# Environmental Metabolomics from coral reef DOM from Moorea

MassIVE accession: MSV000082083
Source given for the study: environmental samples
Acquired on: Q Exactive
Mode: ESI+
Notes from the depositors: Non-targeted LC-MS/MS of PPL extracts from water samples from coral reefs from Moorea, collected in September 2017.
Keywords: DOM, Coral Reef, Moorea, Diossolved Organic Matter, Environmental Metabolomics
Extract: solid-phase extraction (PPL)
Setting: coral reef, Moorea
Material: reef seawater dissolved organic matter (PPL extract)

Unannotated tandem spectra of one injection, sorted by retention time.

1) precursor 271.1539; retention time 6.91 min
> 70 %: [169.0861]
30–70 %: [111.0805 193.1225 221.1175 253.1419]
10–30 %: [133.1010 161.0963 165.1276 175.1118 179.1064]

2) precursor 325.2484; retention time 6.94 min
> 70 %: [247.1333 307.1540]
30–70 %: [107.0855 159.1169 175.1117 187.1116 229.1222 233.1167 261.1484 289.1430]

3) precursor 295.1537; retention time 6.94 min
> 70 %: [277.1435 295.1534]
30–70 %: [107.0854 175.1118 203.1064 217.1224 231.1378 235.1322 259.1330 263.1279]

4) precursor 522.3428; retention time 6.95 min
> 70 %: [522.3427]
30–70 %: [110.0965]
10–30 %: [434.3267 504.3320]
≤ 10 %: [81.0700 93.0699 105.0698 150.1273 416.3160 486.3211]

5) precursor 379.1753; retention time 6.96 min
> 70 %: [379.1742]
30–70 %: [255.1385 301.1434 315.1590 361.1644]
10–30 %: [145.1012 241.1228 269.1536 283.1331 333.1693]

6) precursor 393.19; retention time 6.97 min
> 70 %: [393.1901]
30–70 %: [255.1376 269.1539 297.1484 315.1584 329.1750 357.1692 375.1815]
10–30 %: [119.0857 199.1110]

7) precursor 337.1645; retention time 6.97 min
> 70 %: [259.1328]
30–70 %: [319.1541 337.1629]
10–30 %: [109.1013 213.1274 231.1382 241.1226 273.1485 291.1591 301.1431]

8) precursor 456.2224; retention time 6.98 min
> 70 %: [343.1539 361.1650 407.1722 421.1847]
30–70 %: [301.1429 315.1586 375.1838 379.1769 389.1590 403.1696]

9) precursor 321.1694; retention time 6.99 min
> 70 %: [321.1689]
30–70 %: [243.1388 257.1537 261.1474 275.1641 303.1586]
10–30 %: [157.1013 173.0963 215.1072 285.1486]

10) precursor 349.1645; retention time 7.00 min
> 70 %: [285.1231]
30–70 %: [257.1289]
10–30 %: [243.1128 317.1493 349.1639]
≤ 10 %: [229.1338 271.1332 313.1793 331.1537 331.1907]

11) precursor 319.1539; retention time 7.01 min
> 70 %: [301.1433 319.1536]
30–70 %: [199.1118 241.1224 255.1383 259.1341 273.1483]
10–30 %: [213.1276 283.1330 301.1797]

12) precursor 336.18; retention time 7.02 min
> 70 %: [301.1435 319.1539]
30–70 %: [255.1388 336.1813]
10–30 %: [241.1225 259.1335 273.1485 283.1326 304.1557 318.1735]

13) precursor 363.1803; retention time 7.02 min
> 70 %: [363.1797]
30–70 %: [285.1485 299.1640 345.1697]
10–30 %: [187.1121 257.1539 303.1584 313.1429 317.1746 327.1587]

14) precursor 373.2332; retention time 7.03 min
> 70 %: [100.0393 196.1695 214.1802]
30–70 %: [95.0855 137.1326 142.0499 159.0766 161.1326 313.2111 355.2255]

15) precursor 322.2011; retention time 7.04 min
> 70 %: [322.2016]
10–30 %: [121.0648 304.1905]
≤ 10 %: [112.1122 115.0754 124.0757 138.0914 154.1225 220.1333 305.1379]

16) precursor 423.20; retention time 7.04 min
> 70 %: [107.0857 327.1595 405.1923 423.2056]
30–70 %: [105.0700 109.0648 119.0857 159.1174 387.1808 391.1789]

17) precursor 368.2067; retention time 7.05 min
> 70 %: [287.1639 333.1694]
30–70 %: [101.0598 351.1809]
10–30 %: [206.0939 305.1745 315.1588 333.1326 351.1437]
≤ 10 %: [319.1540]

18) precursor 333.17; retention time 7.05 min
> 70 %: [333.1691]
30–70 %: [287.1643 315.1588]
10–30 %: [145.1012 171.1167 173.1326 185.1326 241.1584 255.1387 269.1539]

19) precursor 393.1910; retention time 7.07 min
> 70 %: [393.1902]
30–70 %: [157.1015 297.1485 315.1586 329.1752 357.1698 375.1805]
10–30 %: [255.1386 269.1537 361.1656]

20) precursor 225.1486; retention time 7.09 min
> 70 %: [109.1012]
30–70 %: [225.1485]
10–30 %: [95.0856 107.0855 121.1012 147.1168 149.0962 165.1275 189.1274 207.1381]

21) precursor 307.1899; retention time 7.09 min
> 70 %: [151.0754]
30–70 %: [189.1274 207.1381 307.1901]
10–30 %: [109.0649 123.0805 145.1011 187.1117 289.1433 289.1795]

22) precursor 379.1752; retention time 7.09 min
> 70 %: [379.1743]
30–70 %: [255.1380 301.1433 315.1584 333.1694 361.1642 361.2018]
10–30 %: [105.0698 119.0855 343.1534]

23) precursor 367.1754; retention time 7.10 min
> 70 %: [271.1331 289.1434 303.1593 349.1646 367.1746]
30–70 %: [109.0649 229.1227 317.1385 331.1536 350.1669]

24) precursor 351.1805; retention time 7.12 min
> 70 %: [101.0598]
30–70 %: [333.1699 351.1794]
10–30 %: [107.0855 171.1169 255.1374 273.1487 287.1643 305.1753 315.1585]

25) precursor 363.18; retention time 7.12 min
> 70 %: [363.1794]
30–70 %: [299.1642 317.1749 345.1703]
10–30 %: [157.1014 257.1535 271.1677 285.1484 303.1589 327.1588]

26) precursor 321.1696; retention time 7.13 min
> 70 %: [321.1688]
30–70 %: [95.0855 257.1536 275.1640 303.1582]
10–30 %: [107.0855 173.0959 243.1378 261.1478 285.1486]

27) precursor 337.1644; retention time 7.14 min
> 70 %: [235.1328 319.1541 337.1637]
30–70 %: [151.0755 231.1384 259.1338 273.1487 277.1436 291.1593 301.1432]

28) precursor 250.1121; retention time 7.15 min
> 70 %: [182.0496]
30–70 %: [250.1123]
10–30 %: [194.0495]
≤ 10 %: [105.0699 118.0649 134.0461 165.0230 192.1013 218.1195 248.1436]

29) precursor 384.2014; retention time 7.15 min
> 70 %: [224.1283]
30–70 %: [349.1645]
10–30 %: [252.1227 289.1432 303.1585 317.1381 321.1696 331.1535 335.1488 367.1749]

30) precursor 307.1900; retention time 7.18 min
> 70 %: [151.0755 307.1901]
30–70 %: [145.1010 189.1275 207.1382 231.1382 289.1795]
10–30 %: [133.1012 159.1168 289.1437]

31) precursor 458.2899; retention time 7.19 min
> 70 %: [458.2899]
10–30 %: [95.0856 145.1013 157.1013 251.1436 269.1535 297.1483 315.1588 333.1700]
≤ 10 %: [161.0962]

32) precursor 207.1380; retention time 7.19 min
> 70 %: [151.0755 207.1380]
30–70 %: [107.0856 109.1013 147.1169 165.1275 189.1275]
10–30 %: [123.0804 161.1326 179.1431]

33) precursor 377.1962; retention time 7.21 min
> 70 %: [359.1865 377.1967]
30–70 %: [145.1012 157.1016 211.1122 285.1488 299.1641 313.1796 341.1755 359.1486]

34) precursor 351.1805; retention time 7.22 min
> 70 %: [351.1798]
30–70 %: [107.0854 145.1012 187.1119 227.1433 273.1483 287.1642 305.1740 315.1587 333.1694]

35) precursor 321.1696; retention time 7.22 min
> 70 %: [321.1691]
30–70 %: [145.1012 257.1534 275.1641 303.1590]
10–30 %: [107.0856 229.1222 243.1378 261.1477 285.1484]

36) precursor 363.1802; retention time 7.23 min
> 70 %: [363.1800]
30–70 %: [285.1483 299.1641 345.1699]
10–30 %: [157.1010 239.1434 257.1533 303.1595 317.1751 327.1591]

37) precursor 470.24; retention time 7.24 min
> 70 %: [403.1761 435.2072]
30–70 %: [109.0650 283.1324 357.1696 375.1809 385.1634 417.1917 421.1937 447.3467]

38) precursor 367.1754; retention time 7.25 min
> 70 %: [133.1014 187.1118 229.1223 243.1383 271.1330 289.1434 303.1587 317.1384 335.1483 349.1648]

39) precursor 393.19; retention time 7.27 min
> 70 %: [393.1903]
30–70 %: [157.1014 315.1589 329.1750 357.1691 361.1657 375.1799]
10–30 %: [297.1487 343.1544 347.1857]

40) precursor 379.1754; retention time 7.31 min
> 70 %: [379.1741]
30–70 %: [241.1223 301.1435 315.1587 361.1634 361.2022]
10–30 %: [119.0857 157.1013 171.1166 301.1795]

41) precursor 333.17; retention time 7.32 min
> 70 %: [333.1695]
30–70 %: [287.1642 315.1590]
10–30 %: [145.1012 157.1013 171.1166 185.1325 213.1275 269.1536 315.1954]

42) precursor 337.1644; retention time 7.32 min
> 70 %: [337.1633]
30–70 %: [83.0494 101.0597 231.1380 235.1328 259.1332 273.1486 319.1540 319.1903]
10–30 %: [301.1432]

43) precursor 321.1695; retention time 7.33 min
> 70 %: [321.1693]
30–70 %: [243.1382 257.1540 261.1481 275.1642 303.1592]
10–30 %: [107.0856 173.0961 215.1433 229.1229]

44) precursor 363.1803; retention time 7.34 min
> 70 %: [363.1795]
30–70 %: [285.1483 299.1640 317.1745 345.1701]
10–30 %: [107.0857 157.1011 239.1433 267.1379 327.1592]

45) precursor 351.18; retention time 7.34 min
> 70 %: [333.1691 351.1800]
30–70 %: [171.1170 185.1322 213.1277 255.1374 273.1484 287.1639 305.1746 315.1585]

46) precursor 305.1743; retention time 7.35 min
> 70 %: [305.1743]
30–70 %: [157.1012 259.1693 287.1643]
10–30 %: [185.0963 185.1326 227.1431 245.1164 245.1531 259.1332]

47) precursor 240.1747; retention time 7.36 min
> 70 %: [240.1748]
10–30 %: [105.0336 106.0369 164.0788]
≤ 10 %: [163.0754 197.1196 210.1279 211.1356 222.0555 225.1518]

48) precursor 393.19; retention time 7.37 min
> 70 %: [393.1900]
30–70 %: [315.1586 375.1802]
10–30 %: [145.1014 157.1016 269.1534 297.1485 329.1739 343.1538 357.1700]

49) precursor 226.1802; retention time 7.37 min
> 70 %: [180.1747 226.1807]
30–70 %: [163.1482]
10–30 %: [81.0700 83.0857 93.0699 95.0856 97.1012 107.0855 121.1012]

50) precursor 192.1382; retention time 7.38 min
> 70 %: [119.0492 192.1382]
10–30 %: [100.0757]
≤ 10 %: [91.0542 109.0649]

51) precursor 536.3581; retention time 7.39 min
> 70 %: [536.3584]
30–70 %: [110.0965]
10–30 %: [448.3422 518.3475]
≤ 10 %: [81.0700 91.0544 93.0699 109.0649 430.3314 500.3372]

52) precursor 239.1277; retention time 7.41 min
> 70 %: [105.0335 163.0754]
30–70 %: [165.0910 179.1067]
10–30 %: [83.0856 99.0441 107.0855 137.0963 161.0962 239.1275]

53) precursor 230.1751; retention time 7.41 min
> 70 %: [198.1488]
30–70 %: [135.1167]
10–30 %: [152.1433 153.1274]
≤ 10 %: [93.0699 97.0648 107.0855 163.1117 170.1539 180.1382]

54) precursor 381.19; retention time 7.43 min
> 70 %: [381.1895]
30–70 %: [171.1169 173.0963 187.1123 257.1543 285.1487 303.1587 317.1752 345.1697 363.1819]

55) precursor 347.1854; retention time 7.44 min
> 70 %: [347.1855]
30–70 %: [329.1752]
10–30 %: [107.0856 171.1168 255.1375 269.1541 283.1695 301.1799 311.1646 329.1385]

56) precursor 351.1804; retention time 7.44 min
> 70 %: [351.1790]
30–70 %: [123.0804 157.1010 171.1172 245.1541 273.1486 287.1643 315.1587 319.1557 333.1696]

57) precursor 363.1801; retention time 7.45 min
> 70 %: [363.1797]
30–70 %: [285.1485 299.1647 345.1703]
10–30 %: [197.1324 243.1381 257.1534 303.1594 317.1749 327.1594]

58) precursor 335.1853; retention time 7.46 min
> 70 %: [335.1865]
30–70 %: [95.0856 145.1013 229.1227 243.1379 271.1695 299.1642 317.1380 317.1745]
10–30 %: [257.1536]

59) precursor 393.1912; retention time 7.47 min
> 70 %: [393.1900]
30–70 %: [145.1011 157.1015 255.1369 297.1486 315.1586 329.1743 357.1694 361.1648 375.1804]

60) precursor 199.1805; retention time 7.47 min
> 70 %: [100.0757 199.1805]
10–30 %: [83.0857]
≤ 10 %: [107.0855 111.0806 117.1023 121.1013 125.0025 125.0961 139.0755]

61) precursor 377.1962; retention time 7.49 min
> 70 %: [87.0442 101.0598 155.0705]
30–70 %: [119.0704 173.0811 377.1961]
10–30 %: [205.1074 299.1643 359.1480 359.1859]

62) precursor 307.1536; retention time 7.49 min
> 70 %: [307.1532]
30–70 %: [89.0599 151.0966 159.1170 187.1120 201.1277 229.1226 247.1322 289.1434 289.1799]

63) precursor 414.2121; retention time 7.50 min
> 70 %: [181.1224 319.1541 365.1595 379.1745]
30–70 %: [301.1436 333.1700 347.1491 351.1797 361.1644 397.1859]

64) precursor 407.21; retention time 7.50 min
> 70 %: [407.2071]
30–70 %: [107.0854 109.0649 119.0858 171.1170 241.1229 311.1639 375.1379 375.1832 389.1991]

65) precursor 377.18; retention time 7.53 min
> 70 %: [359.1865]
30–70 %: [107.0855 109.0648 145.1013 155.0704 157.1015 183.1167 299.1646 313.1802 341.1756]

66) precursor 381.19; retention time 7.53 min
> 70 %: [107.0856 303.1595 317.1753 363.1824 364.1841 381.1886]
30–70 %: [145.1013 157.1014 257.1543 345.1698]

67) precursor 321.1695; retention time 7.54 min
> 70 %: [321.1692]
30–70 %: [243.1381 303.1586]
10–30 %: [133.1013 145.1013 187.1116 257.1538 261.1485 275.1638 289.1436]

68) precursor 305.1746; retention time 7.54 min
> 70 %: [305.1745]
30–70 %: [287.1644]
10–30 %: [145.1013 157.1014 171.1169 199.1481 227.1434 245.1539 259.1696 287.1280]

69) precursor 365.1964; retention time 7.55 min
> 70 %: [347.1860 365.1960]
30–70 %: [107.0855 145.1011 199.1116 213.1274 269.1534 287.1639 301.1795 329.1747]

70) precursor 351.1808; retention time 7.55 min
> 70 %: [333.1694 351.1788]
30–70 %: [119.0856 145.1014 157.1014 171.1172 213.1277 227.1431 273.1484 287.1641]

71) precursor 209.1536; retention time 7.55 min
> 70 %: [209.1537]
10–30 %: [93.0699 107.0856 121.1013 131.0856 135.0806 149.0963 149.1327 181.1588]
≤ 10 %: [121.0650]

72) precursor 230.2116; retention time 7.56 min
> 70 %: [121.1013 177.1639]
30–70 %: [81.0701 83.0857 95.0856 97.1013 135.1168 195.1744]
10–30 %: [107.0856 212.2011]

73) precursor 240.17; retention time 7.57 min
> 70 %: [163.0755]
10–30 %: [223.0968]
≤ 10 %: [105.0336 105.0699 106.0369 131.0493 164.0789 209.0811]

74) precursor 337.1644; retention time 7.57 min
> 70 %: [337.1636]
30–70 %: [107.0857 171.1170 213.1277 231.1383 259.1331 273.1487 301.1438 319.1542 319.1902]

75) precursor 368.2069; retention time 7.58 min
> 70 %: [333.1696 351.1808]
30–70 %: [273.1485 287.1642 305.1745 315.1585 319.1541]
10–30 %: [245.1544 277.1073 301.1435]

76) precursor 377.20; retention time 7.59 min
> 70 %: [377.1945]
30–70 %: [299.1635 313.1797 341.1753 359.1856]
10–30 %: [107.0854 145.1015 197.1331 271.1342 345.1704]

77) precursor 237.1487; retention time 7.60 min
> 70 %: [237.1485]
10–30 %: [123.0806 125.0962 145.1013 177.1275 205.1223 219.1382]
≤ 10 %: [159.1172 163.1119 177.0913]

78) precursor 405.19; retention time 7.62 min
> 70 %: [405.1891]
10–30 %: [95.0854 107.0855 109.0649 119.0856 133.1012 267.1385 341.1748 373.1638 387.1781]

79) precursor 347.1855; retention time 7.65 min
> 70 %: [347.1849]
30–70 %: [329.1747]
10–30 %: [145.1012 157.1012 171.1174 199.1116 269.1528 283.1688 301.1794 311.1631]

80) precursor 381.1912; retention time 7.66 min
> 70 %: [363.1789 381.1879]
30–70 %: [95.0854 107.0855 119.0855 243.1379 285.1487 303.1589 331.1535 364.1823]

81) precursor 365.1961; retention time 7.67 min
> 70 %: [347.1864 365.1958]
30–70 %: [107.0854 145.1013 157.1013 247.1077 287.1278 287.1640 301.1795 329.1749]

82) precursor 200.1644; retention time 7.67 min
> 70 %: [81.0701 95.0856]
30–70 %: [85.0649 147.1168 165.1275]
10–30 %: [105.0699 119.0856 121.1012 123.1169 183.1380]

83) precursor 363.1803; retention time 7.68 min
> 70 %: [363.1794]
30–70 %: [299.1640 317.1750 345.1699]
10–30 %: [95.0856 107.0856 257.1535 285.1486 327.1585 331.1533]

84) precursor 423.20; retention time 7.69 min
> 70 %: [423.2030]
30–70 %: [107.0855 109.0648 119.0856 133.1012 135.0804 225.1268 345.1696 387.1779 405.1875]

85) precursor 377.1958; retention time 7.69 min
> 70 %: [377.1956]
30–70 %: [359.1852]
10–30 %: [119.0854 145.1014 157.1012 171.1168 299.1638 317.1746 345.1703 359.1476]

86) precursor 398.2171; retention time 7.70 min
> 70 %: [349.1652 363.1804]
30–70 %: [285.1481 303.1588 317.1744 321.1696 331.1539 335.1851 345.1694 381.1918]

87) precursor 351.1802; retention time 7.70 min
> 70 %: [351.1789]
30–70 %: [107.0855 149.0966 171.1170 231.1373 255.1383 273.1485 287.1641 333.1693 333.2058]

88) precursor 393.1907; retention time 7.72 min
> 70 %: [393.1884]
30–70 %: [315.1589 375.1793]
10–30 %: [81.0701 107.0857 171.1174 297.1482 343.1537 357.1693 361.1663]

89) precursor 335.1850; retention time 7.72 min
> 70 %: [335.1844]
30–70 %: [107.0854 159.1167 257.1537 271.1694 317.1746]
10–30 %: [119.0856 171.1169 173.0962 187.1114]

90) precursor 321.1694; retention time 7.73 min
> 70 %: [321.1691]
30–70 %: [243.1383 303.1584]
10–30 %: [145.1010 187.1116 201.1272 257.1531 261.1482 275.1642 289.1439]

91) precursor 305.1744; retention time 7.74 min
> 70 %: [305.1739]
30–70 %: [287.1640]
10–30 %: [107.0857 145.1011 157.1012 171.1170 213.1275 245.1534 259.1696 269.1539]

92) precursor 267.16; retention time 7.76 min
> 70 %: [207.1380 235.1327 267.1596]
30–70 %: [189.1273 193.1224 217.1224 249.1483]
10–30 %: [97.0648 123.0804 175.1116]

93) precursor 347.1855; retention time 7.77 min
> 70 %: [347.1845]
30–70 %: [269.1535 283.1689 301.1796 329.1750]
10–30 %: [119.0855 157.1007 185.1329 241.1597 311.1639]

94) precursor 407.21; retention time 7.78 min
> 70 %: [407.2134]
30–70 %: [107.0858 119.0856 159.1171 192.1383 215.1243 283.1692 311.1638 343.1909 389.1974]

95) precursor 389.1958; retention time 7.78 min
> 70 %: [389.1996]
10–30 %: [93.0699 95.0855 123.0803 157.1013 311.1649 325.1797 353.1754]
≤ 10 %: [119.0854 133.1013]

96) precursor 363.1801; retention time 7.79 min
> 70 %: [363.1792]
30–70 %: [157.1015 317.1751 327.1593 345.1704]
10–30 %: [107.0854 133.1008 271.1690 299.1642 303.1593]

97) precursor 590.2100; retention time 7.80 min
> 70 %: [196.1334]
30–70 %: [136.1122 192.1382]
10–30 %: [119.0493 590.2040]
≤ 10 %: [95.0855 119.0857 121.0648 133.1012 476.8011]

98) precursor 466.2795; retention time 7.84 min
> 70 %: [448.2695]
30–70 %: [466.2804]
10–30 %: [84.0445 102.0550 234.1489]
≤ 10 %: [119.0854 124.0757 125.0597 142.0863 222.1492]

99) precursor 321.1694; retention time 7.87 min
> 70 %: [321.1688]
30–70 %: [157.1013 243.1387 261.1486 303.1586 304.1618]
10–30 %: [159.1170 173.0964 257.1534 289.1437]

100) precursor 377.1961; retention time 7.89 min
> 70 %: [377.1952]
30–70 %: [359.1862]
10–30 %: [119.0855 133.1012 171.1171 197.1323 299.1637 313.1799 341.1749 345.1691]

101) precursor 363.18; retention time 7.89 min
> 70 %: [83.0494 363.1790]
30–70 %: [345.1701]
10–30 %: [105.0700 133.1014 161.0966 225.1282 243.1382 285.1485 299.1641]

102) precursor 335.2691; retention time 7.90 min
> 70 %: [335.2690]
30–70 %: [317.2587]
10–30 %: [99.0441 317.1380 317.1746]
≤ 10 %: [119.0857 133.1013 145.1007 149.0961 289.2636]

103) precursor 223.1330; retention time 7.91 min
> 70 %: [149.0598 223.1327]
30–70 %: [105.0336 107.0856 109.1013 125.0961 163.1118 181.1222 205.1227]
10–30 %: [121.1012]

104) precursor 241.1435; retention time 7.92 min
> 70 %: [209.1174]
30–70 %: [191.1067]
10–30 %: [123.0805 131.0856 167.1068 177.0912]
≤ 10 %: [107.0855 149.0962 159.0806 163.1118]

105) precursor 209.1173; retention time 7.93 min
> 70 %: [191.1066 209.1169]
30–70 %: [131.0856 149.0962 163.1119 167.1068]
10–30 %: [107.0856 121.1013 123.0805 177.0910]

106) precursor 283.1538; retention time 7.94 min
> 70 %: [125.0961 223.1329]
30–70 %: [107.0855 181.1223]
10–30 %: [83.0857 85.0285 141.0546 145.1012 149.0598 205.1224]

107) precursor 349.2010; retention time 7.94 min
> 70 %: [349.2010]
30–70 %: [331.1904]
10–30 %: [107.0857 119.0856 229.1220 243.1379 271.1682 285.1848 313.1795 331.1533]

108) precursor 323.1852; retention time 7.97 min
> 70 %: [305.1745 323.1841]
30–70 %: [107.0855 121.1013 161.0961 185.1326 227.1436 231.1016 245.1535 287.1641]

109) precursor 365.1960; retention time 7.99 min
> 70 %: [347.1852 365.1958]
30–70 %: [157.1014 159.1168 171.1168 269.1540 287.1642 301.1795 315.1593 333.1696]

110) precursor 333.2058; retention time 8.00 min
> 70 %: [283.1688 301.1792]
30–70 %: [265.1585 287.1639 333.2057]
10–30 %: [157.1013 171.1170 273.1851 315.1588 315.1956]

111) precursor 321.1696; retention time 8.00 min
> 70 %: [321.1689]
30–70 %: [243.1377 303.1590]
10–30 %: [119.0857 133.1015 157.1013 159.1170 257.1537 261.1485 275.1638]

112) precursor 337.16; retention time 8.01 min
> 70 %: [337.1631]
30–70 %: [99.0442 107.0855 217.1228 259.1329 277.1434 305.1384 319.1535 319.1905 320.1576]

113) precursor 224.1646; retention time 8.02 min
> 70 %: [224.1647]
30–70 %: [206.1541]
10–30 %: [164.1068]
≤ 10 %: [150.0907 152.1072 155.9746 159.9692 163.0991 177.9569 178.1222]

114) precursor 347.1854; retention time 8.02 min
> 70 %: [347.1852]
30–70 %: [291.1225]
10–30 %: [157.1015 171.1166 205.1222 269.1537 283.1689 287.1639 301.1797 329.1747]

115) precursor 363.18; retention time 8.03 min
> 70 %: [363.1790]
30–70 %: [345.1691]
10–30 %: [107.0856 119.0857 159.1170 285.1484 299.1642 317.1747 327.1591 331.1536]

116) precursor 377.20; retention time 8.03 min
> 70 %: [377.1949]
30–70 %: [359.1853]
10–30 %: [95.0855 107.0855 161.0962 281.1535 299.1645 313.1799 341.1753 345.1690]

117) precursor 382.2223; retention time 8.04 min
> 70 %: [347.1855]
30–70 %: [365.1963]
10–30 %: [273.1845 291.1948 301.1793 319.1899]
≤ 10 %: [139.0753 147.1169 195.1380 217.1227]

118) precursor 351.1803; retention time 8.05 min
> 70 %: [95.0855 107.0854 157.1011 273.1483 277.1606 287.1644 319.1537 333.1695 333.2061]
30–70 %: [133.1013]
